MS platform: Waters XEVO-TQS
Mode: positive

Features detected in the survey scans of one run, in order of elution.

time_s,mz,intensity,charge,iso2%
896,82.964,3.9e7,-,-
896,111.015,3.9e7,-,-
896,240.757,3.8e7,-,-
896,82.900,3.8e7,-,-
896,81.363,3.8e7,-,-
896,111.207,3.7e7,-,-
896,96.541,3.7e7,-,-
896,82.772,3.6e7,-,-
896,198.686,3.4e7,-,-
896,92.570,3.2e7,-,-
896,91.161,3.2e7,-,-
896,78.929,3.0e7,-,-
896,90.777,3.0e7,-,-
896,91.226,3.0e7,-,-
896,339.624,2.9e7,-,-
896,91.033,2.9e7,-,-
896,93.403,2.8e7,-,-
896,185.558,2.8e7,-,-
896,90.969,2.8e7,-,-
896,78.801,2.8e7,-,-
896,166.859,2.8e7,-,-
896,149.376,2.8e7,-,-
896,67.081,2.7e7,-,-
896,90.649,2.7e7,-,-
896,83.348,2.6e7,-,-
896,110.695,2.6e7,-,-
896,167.307,2.6e7,-,-
896,139.770,2.6e7,-,-
896,79.121,2.6e7,-,-
896,166.923,2.5e7,-,-
896,79.057,2.4e7,-,-
896,79.249,2.4e7,-,-
896,107.108,2.4e7,-,-
896,107.044,2.3e7,-,-
896,90.713,2.3e7,-,-
896,106.980,2.3e7,-,-
897,81.299,5.4e7,-,-
897,241.142,5.1e7,-,-
897,241.078,5.0e7,-,-
897,156.932,4.6e7,-,-
897,240.821,4.2e7,-,-
897,82.836,4.1e7,-,-
897,110.951,4.1e7,-,-
897,199.390,4.1e7,-,-
897,149.248,4.0e7,-,-
897,117.867,3.9e7,-,-
897,111.079,3.9e7,-,-
897,339.560,3.8e7,-,-
897,241.462,3.7e7,-,-
897,118.124,3.7e7,-,-
897,121.518,3.6e7,-,-
897,198.750,3.5e7,-,-
897,80.530,3.5e7,-,-
897,240.693,3.5e7,-,-
897,111.271,3.5e7,-,-
897,117.803,3.3e7,-,-
897,66.889,3.0e7,-,-
897,66.953,2.9e7,-,-
897,140.026,2.9e7,-,-
897,67.017,2.9e7,-,-
897,82.580,2.9e7,-,-
897,78.865,2.8e7,-,-
897,167.243,2.6e7,-,-
898,156.868,4.1e7,-,-
898,292.945,3.1e7,-,-
898,67.209,2.7e7,-,-
898,130.996,2.4e7,-,-
899,140.346,2.5e7,-,-
899,139.706,2.4e7,-,-
899,166.794,2.3e7,-,-
900,292.881,3.0e7,-,-
900,293.265,3.0e7,-,-
900,292.817,2.6e7,-,-
901,293.073,3.2e7,-,-
901,293.009,3.0e7,-,-
901,292.689,2.3e7,-,-
901,293.457,2.1e7,-,-
901,678.831,1.9e7,-,-
902,293.201,3.3e7,-,-
902,293.137,3.3e7,-,-
902,680.560,3.0e7,-,-
902,293.329,2.9e7,-,-
902,292.753,2.6e7,-,-
902,293.393,2.3e7,-,-
903,457.821,2.1e7,-,-
903,680.752,1.9e7,-,-
904,174.287,2.4e7,-,-
904,267.780,2.1e7,-,-
904,676.270,1.9e7,-,-
906,268.356,2.2e7,-,-
906,268.420,2.0e7,-,-
907,676.142,2.2e7,-,-
907,230.320,2.2e7,-,-
908,679.663,5.9e7,-,-
909,459.422,1.9e7,-,-
909,203.360,1.7e7,-,-
909,458.077,1.6e7,-,-
910,366.965,1.6e7,-,-
912,316.701,2.2e7,-,-
912,133.301,1.7e7,-,-
